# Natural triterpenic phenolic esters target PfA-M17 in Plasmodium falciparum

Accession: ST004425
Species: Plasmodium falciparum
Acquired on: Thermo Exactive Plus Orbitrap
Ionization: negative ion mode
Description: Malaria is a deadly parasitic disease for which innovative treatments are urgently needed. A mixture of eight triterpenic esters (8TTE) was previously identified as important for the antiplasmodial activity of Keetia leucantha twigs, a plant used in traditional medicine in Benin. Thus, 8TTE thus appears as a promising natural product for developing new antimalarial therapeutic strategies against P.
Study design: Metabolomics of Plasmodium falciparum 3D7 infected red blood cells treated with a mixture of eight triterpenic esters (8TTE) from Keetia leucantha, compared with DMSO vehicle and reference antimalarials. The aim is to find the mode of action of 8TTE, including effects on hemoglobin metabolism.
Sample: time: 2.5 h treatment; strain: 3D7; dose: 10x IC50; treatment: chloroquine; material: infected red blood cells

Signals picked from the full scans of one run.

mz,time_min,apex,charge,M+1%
375.263,20.14,2.7e6,1,26
313.212,20.14,2.5e6,-,-
338.269,20.14,1.6e6,1,23
346.237,20.14,1.2e6,-,-
258.196,20.14,1.0e6,-,-
251.175,20.14,8.6e5,-,-
331.227,20.14,8.6e5,-,-
433.343,20.14,7.7e5,-,-
410.289,20.14,7.6e5,-,-
541.420,20.14,7.0e5,-,-
460.329,20.14,5.9e5,-,-
268.227,20.14,5.7e5,-,-
323.269,20.14,4.6e5,-,-
512.393,20.14,4.4e5,-,-
291.197,20.14,4.1e5,-,-
550.420,20.14,4.1e5,-,-
499.373,20.14,4.1e5,-,-
435.284,20.15,3.0e6,1,23
422.289,20.15,3.0e6,1,24
509.357,20.15,2.2e6,1,27
347.232,20.15,2.0e6,1,26
378.263,20.15,2.0e6,1,21
453.295,20.15,1.9e6,1,30
465.295,20.15,1.3e6,-,-
484.373,20.15,1.2e6,-,-
391.272,20.15,1.1e6,-,-
654.540,20.15,1.1e6,1,37
640.487,20.15,1.0e6,1,45
311.269,20.15,9.8e5,-,-
416.319,20.15,8.1e5,-,-
429.367,20.15,7.7e5,-,-
356.279,20.15,7.6e5,-,-
255.207,20.15,7.0e5,-,-
424.352,20.15,5.9e5,-,-
447.285,20.15,5.4e5,-,-
503.393,20.15,5.4e5,-,-
482.329,20.15,5.2e5,-,-
329.279,20.15,5.0e5,-,-
349.188,20.15,5.0e5,-,-
565.419,20.15,5.0e5,-,-
362.232,20.15,4.9e5,-,-
400.232,20.15,4.8e5,-,-
424.305,20.15,4.8e5,-,-
609.518,20.15,4.3e5,-,-
347.245,20.15,4.2e5,-,-
497.357,20.15,4.1e5,-,-
268.154,20.15,4.0e5,-,-
350.280,20.16,1.1e6,-,-
330.263,20.16,8.8e5,-,-
706.534,20.16,6.0e5,-,-
464.299,20.16,5.3e5,-,-
306.183,20.16,5.0e5,-,-
497.394,20.16,4.8e5,-,-
567.435,20.16,4.1e5,-,-
286.237,20.16,4.1e5,-,-
456.314,20.16,3.9e5,-,-
438.284,20.16,3.9e5,-,-
405.251,20.17,2.4e6,1,18
390.264,20.17,2.0e6,1,21
405.274,20.17,1.9e6,1,27
482.358,20.17,7.7e5,-,-
388.224,20.17,4.6e5,-,-
380.326,20.17,4.5e5,-,-
319.214,20.17,3.9e5,-,-
429.295,20.18,4.2e6,1,23
465.367,20.18,3.8e6,1,31
346.201,20.18,2.9e6,1,21
380.242,20.18,2.0e6,1,21
537.425,20.18,2.0e6,1,29
398.289,20.18,1.2e6,-,-
326.220,20.18,9.6e5,-,-
395.362,20.18,8.5e5,-,-
459.367,20.18,8.1e5,-,-
515.331,20.18,6.5e5,-,-
596.425,20.18,5.7e5,-,-
491.287,20.18,5.6e5,-,-
368.290,20.18,5.2e5,-,-
360.273,20.18,4.6e5,-,-
368.279,20.18,3.9e5,-,-
426.284,20.18,3.8e5,-,-
408.274,20.19,3.2e6,1,30
412.268,20.19,2.4e6,1,25
455.311,20.19,1.6e6,-,-
252.159,20.19,1.4e6,-,-
277.227,20.19,9.8e5,-,-
447.321,20.19,6.8e5,-,-
634.477,20.19,5.0e5,-,-
403.258,20.19,3.9e5,-,-
401.300,20.20,2.3e6,1,22
473.276,20.20,2.0e6,1,27
493.362,20.20,8.2e5,-,-
593.523,20.20,4.4e5,-,-
313.220,20.20,3.9e5,-,-
302.188,20.21,3.2e6,1,21
288.217,20.21,1.8e6,-,-
310.237,20.21,1.0e6,-,-
444.306,20.21,8.5e5,-,-
343.295,20.21,8.0e5,-,-
497.321,20.21,7.7e5,-,-
362.252,20.21,6.1e5,-,-
408.310,20.21,4.9e5,-,-
348.253,20.21,3.9e5,-,-
345.230,20.22,2.7e6,1,19
410.253,20.22,1.5e6,1,20
386.289,20.22,1.3e6,-,-
471.378,20.22,1.3e6,1,35
339.300,20.22,1.2e6,-,-
384.285,20.22,4.1e5,-,-
566.451,20.22,3.9e5,-,-
452.372,20.23,2.1e6,1,31
462.357,20.23,6.5e5,-,-
495.378,20.23,5.3e5,-,-
321.225,20.23,4.1e5,-,-
463.316,20.24,4.2e6,1,27
371.253,20.24,3.3e6,-,-
387.285,20.24,2.2e6,1,23
469.326,20.24,1.4e6,1,24
267.207,20.24,1.0e6,-,-
485.394,20.24,8.3e5,-,-
441.404,20.24,7.4e5,-,-
360.252,20.24,6.2e5,-,-
277.179,20.24,4.9e5,-,-
437.300,20.25,1.9e6,1,27
554.524,20.25,1.4e6,1,41
439.271,20.25,1.1e6,1,26
401.264,20.25,9.7e5,-,-
269.211,20.25,7.8e5,-,-
580.430,20.25,7.3e5,-,-
347.209,20.25,5.3e5,-,-
539.440,20.25,4.2e5,-,-
455.383,20.26,2.3e6,1,29
431.339,20.26,8.8e5,-,-
416.274,20.26,4.1e5,-,-
496.410,20.26,3.9e5,-,-
334.237,20.26,2.6e6,1,23
313.248,20.26,2.0e6,1,19
329.243,20.26,1.3e6,-,-
298.237,20.26,1.2e6,-,-
349.225,20.26,5.8e5,-,-
410.300,20.27,1.1e6,1,23
383.326,20.27,6.6e5,-,-
326.305,20.28,3.0e6,-,-
619.433,20.28,2.4e6,1,31
526.456,20.28,1.7e6,1,32
433.245,20.28,1.5e6,1,25
386.301,20.28,1.1e6,-,-
443.383,20.28,6.7e5,-,-
361.269,20.28,4.4e5,-,-
416.300,20.29,6.3e5,-,-
266.147,20.29,4.4e5,-,-
416.263,20.31,2.0e6,1,25
335.227,20.32,1.4e6,1,25
466.363,20.32,1.2e6,1,30
368.198,20.32,8.6e5,-,-
524.404,20.32,4.0e5,-,-
334.285,20.33,4.0e6,1,22
340.211,20.33,3.3e6,1,22
355.295,20.33,2.2e6,1,22
375.240,20.33,1.9e6,1,17
465.295,20.33,1.8e6,1,28
461.300,20.33,1.8e6,1,28
423.285,20.33,1.8e6,1,24
250.180,20.33,1.6e6,1,17
479.310,20.33,8.6e5,-,-
436.268,20.33,6.2e5,-,-
331.259,20.33,6.0e5,-,-
422.337,20.33,4.4e5,-,-
417.295,20.33,4.2e5,-,-
420.274,20.33,4.2e5,-,-
455.420,20.34,2.8e6,1,29
308.222,20.34,2.1e6,1,19
279.243,20.34,1.2e6,-,-
254.248,20.34,1.0e6,-,-
364.259,20.34,9.5e5,-,-
381.311,20.34,5.8e5,-,-
442.326,20.34,5.5e5,-,-
265.179,20.34,5.2e5,-,-
428.319,20.34,5.0e5,-,-
336.301,20.34,3.9e5,-,-
566.414,20.34,3.7e5,-,-
437.336,20.35,1.9e6,1,28
297.152,20.36,1.5e6,-,-
263.164,20.36,1.1e6,-,-
470.394,20.36,7.6e5,1,32
389.264,20.37,1.1e6,-,-
320.306,20.37,8.7e5,1,25
400.269,20.37,7.3e5,-,-
415.352,20.37,5.4e5,-,-
454.352,20.37,5.2e5,-,-
380.327,20.37,4.6e5,-,-
523.373,20.38,4.2e6,1,30
568.539,20.38,1.6e6,1,33
341.279,20.38,1.2e6,1,23
362.268,20.38,4.4e5,-,-
402.303,20.38,4.2e5,-,-
441.287,20.38,3.8e5,-,-
413.373,20.39,4.9e5,-,-
452.342,20.40,8.3e5,-,-
343.295,20.41,3.4e6,1,21
450.345,20.41,2.7e6,-,-
